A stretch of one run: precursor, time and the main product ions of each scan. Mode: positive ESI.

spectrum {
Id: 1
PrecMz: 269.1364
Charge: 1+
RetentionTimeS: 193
| m/z (Th) | Rel. Int. (%) |
| :--- | :--- |
| 60.9496 | 2 |
| 69.0703 | 4 |
| 81.0702 | 5 |
| 81.9158 | 2 |
| 86.0965 | 3 |
| 91.8883 | 4 |
| 93.0702 | 3 |
| 95.0858 | 4 |
| 102.0551 | 3 |
| 107.0856 | 2 |
| 121.0652 | 5 |
| 121.1016 | 2 |
| 123.0806 | 4 |
| 126.0919 | 6 |
| 135.1172 | 3 |
| 235.1699 | 3 |
| 243.0768 | 7 |
| 251.1289 | 3 |
| 254.1798 | 3 |
| 269.1365 | 100 |
}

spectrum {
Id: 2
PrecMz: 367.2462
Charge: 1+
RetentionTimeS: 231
| m/z (Th) | Rel. Int. (%) |
| :--- | :--- |
| 77.9721 | 2 |
| 81.0337 | 2 |
| 81.0702 | 3 |
| 91.8888 | 2 |
| 92.8708 | 2 |
| 93.0700 | 2 |
| 105.0701 | 2 |
| 107.0858 | 2 |
| 111.0806 | 2 |
| 121.0654 | 2 |
| 135.1170 | 3 |
| 145.1018 | 2 |
| 153.0008 | 2 |
| 182.7887 | 2 |
| 186.9125 | 2 |
| 277.2157 | 2 |
| 285.0023 | 2 |
| 315.1592 | 2 |
| 333.1692 | 4 |
| 340.9871 | 2 |
| 346.4139 | 2 |
| 351.2158 | 2 |
| 367.2458 | 100 |
}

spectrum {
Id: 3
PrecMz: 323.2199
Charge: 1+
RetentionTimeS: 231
| m/z (Th) | Rel. Int. (%) |
| :--- | :--- |
| 52.0271 | 3 |
| 67.0548 | 4 |
| 75.0938 | 3 |
| 81.0701 | 4 |
| 95.0859 | 5 |
| 99.0441 | 4 |
| 105.0701 | 3 |
| 119.0859 | 4 |
| 122.0969 | 5 |
| 133.0864 | 3 |
| 156.0773 | 4 |
| 169.8329 | 3 |
| 180.0483 | 7 |
| 190.1212 | 3 |
| 230.0945 | 3 |
| 323.2197 | 100 |
}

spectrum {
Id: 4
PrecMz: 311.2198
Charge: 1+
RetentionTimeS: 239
| m/z (Th) | Rel. Int. (%) |
| :--- | :--- |
| 64.9009 | 5 |
| 67.0482 | 5 |
| 67.0547 | 13 |
| 69.0703 | 6 |
| 81.0700 | 12 |
| 83.0857 | 13 |
| 90.9767 | 6 |
| 91.8881 | 14 |
| 95.0857 | 11 |
| 97.0648 | 10 |
| 99.9386 | 5 |
| 103.0891 | 5 |
| 105.0704 | 7 |
| 107.0856 | 9 |
| 119.0857 | 9 |
| 121.1016 | 8 |
| 123.0807 | 7 |
| 125.0966 | 8 |
| 135.0806 | 7 |
| 147.1171 | 10 |
| 149.0963 | 8 |
| 248.9011 | 11 |
| 254.8711 | 7 |
| 273.7274 | 6 |
| 275.2011 | 16 |
| 311.2196 | 100 |
}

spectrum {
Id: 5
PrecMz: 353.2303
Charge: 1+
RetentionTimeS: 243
| m/z (Th) | Rel. Int. (%) |
| :--- | :--- |
| 59.0498 | 1 |
| 67.0546 | 2 |
| 69.0703 | 1 |
| 81.0701 | 2 |
| 83.0859 | 1 |
| 84.0809 | 1 |
| 89.0598 | 3 |
| 90.9765 | 2 |
| 91.8878 | 1 |
| 93.0700 | 2 |
| 95.0856 | 1 |
| 105.0701 | 1 |
| 107.0858 | 1 |
| 109.1014 | 2 |
| 113.0601 | 1 |
| 117.0702 | 1 |
| 119.0859 | 2 |
| 119.1034 | 1 |
| 121.1011 | 2 |
| 135.1173 | 1 |
| 159.1166 | 2 |
| 192.7881 | 1 |
| 193.2287 | 1 |
| 203.1644 | 1 |
| 233.1539 | 1 |
| 306.1487 | 1 |
| 308.9000 | 1 |
| 353.2302 | 100 |
}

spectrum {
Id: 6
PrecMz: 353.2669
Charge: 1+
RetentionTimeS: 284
| m/z (Th) | Rel. Int. (%) |
| :--- | :--- |
| 67.0546 | 7 |
| 81.0702 | 15 |
| 90.9768 | 8 |
| 91.0543 | 9 |
| 93.0702 | 13 |
| 95.0857 | 16 |
| 107.0857 | 5 |
| 109.1016 | 11 |
| 113.9292 | 5 |
| 119.0195 | 6 |
| 121.1014 | 10 |
| 123.0805 | 7 |
| 145.1016 | 10 |
| 149.1333 | 7 |
| 159.1169 | 8 |
| 161.1329 | 8 |
| 185.8436 | 6 |
| 199.1489 | 6 |
| 230.1406 | 9 |
| 235.1333 | 6 |
| 271.7516 | 6 |
| 294.2424 | 9 |
| 299.0546 | 8 |
| 307.2119 | 8 |
| 308.9006 | 11 |
| 309.2574 | 12 |
| 338.3058 | 5 |
| 353.2671 | 100 |
}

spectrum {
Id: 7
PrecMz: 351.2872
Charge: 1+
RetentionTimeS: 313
| m/z (Th) | Rel. Int. (%) |
| :--- | :--- |
| 69.0702 | 2 |
| 80.9480 | 4 |
| 81.0701 | 3 |
| 90.9767 | 6 |
| 91.8870 | 4 |
| 92.8753 | 2 |
| 98.8877 | 2 |
| 109.1012 | 2 |
| 112.0651 | 2 |
| 121.1016 | 2 |
| 309.8849 | 2 |
| 332.2672 | 3 |
| 351.2873 | 100 |
}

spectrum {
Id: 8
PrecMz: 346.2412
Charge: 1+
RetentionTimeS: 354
| m/z (Th) | Rel. Int. (%) |
| :--- | :--- |
| 62.0605 | 4 |
| 67.0546 | 1 |
| 81.0701 | 1 |
| 95.0856 | 1 |
| 346.2413 | 100 |
}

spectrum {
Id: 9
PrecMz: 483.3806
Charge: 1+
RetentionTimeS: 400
| m/z (Th) | Rel. Int. (%) |
| :--- | :--- |
| 64.9697 | 4 |
| 91.8873 | 7 |
| 95.0853 | 6 |
| 97.1013 | 4 |
| 109.1014 | 6 |
| 110.9761 | 5 |
| 170.0882 | 4 |
| 171.9069 | 5 |
| 173.0017 | 5 |
| 181.0424 | 6 |
| 203.2508 | 5 |
| 225.1733 | 5 |
| 240.2317 | 5 |
| 248.1263 | 5 |
| 311.0052 | 5 |
| 421.1760 | 6 |
| 476.8288 | 6 |
| 483.3807 | 100 |
}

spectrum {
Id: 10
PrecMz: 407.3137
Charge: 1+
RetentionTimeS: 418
| m/z (Th) | Rel. Int. (%) |
| :--- | :--- |
| 67.0547 | 11 |
| 75.0670 | 4 |
| 81.0189 | 6 |
| 91.8869 | 11 |
| 91.8894 | 6 |
| 93.0700 | 7 |
| 95.0856 | 8 |
| 107.0855 | 7 |
| 109.1015 | 9 |
| 121.1015 | 12 |
| 133.1021 | 5 |
| 135.1172 | 8 |
| 144.9901 | 5 |
| 166.9849 | 4 |
| 200.1272 | 6 |
| 347.9474 | 5 |
| 358.1971 | 5 |
| 360.3237 | 11 |
| 361.3290 | 11 |
| 398.0169 | 5 |
| 407.3128 | 100 |
}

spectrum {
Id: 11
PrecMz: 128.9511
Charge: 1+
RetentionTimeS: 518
| m/z (Th) | Rel. Int. (%) |
| :--- | :--- |
| 77.9990 | 40 |
| 84.0446 | 7 |
| 84.0810 | 3 |
| 86.0066 | 7 |
| 87.0042 | 100 |
| 96.0094 | 4 |
| 111.9686 | 4 |
| 113.9640 | 65 |
}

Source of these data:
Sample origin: Homo sapiens
Instrument: Q Exactive
Preparation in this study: Feces extracted with methanol-water (1:1), sulfadimethoxine internal standard; reverse phase C18 LC, Q Exactive, electrospray positive mode.
Sample: material form: aqueous; method: Q Exactive, C18 reverse phase, positive mode; material: feces; extract: methanol-water (1:1); treatment: omnivore diet
Study: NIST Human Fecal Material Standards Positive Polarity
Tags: Fecal, Stool, Omnivore Fecal Material, Vegan Fecal Material
Accession: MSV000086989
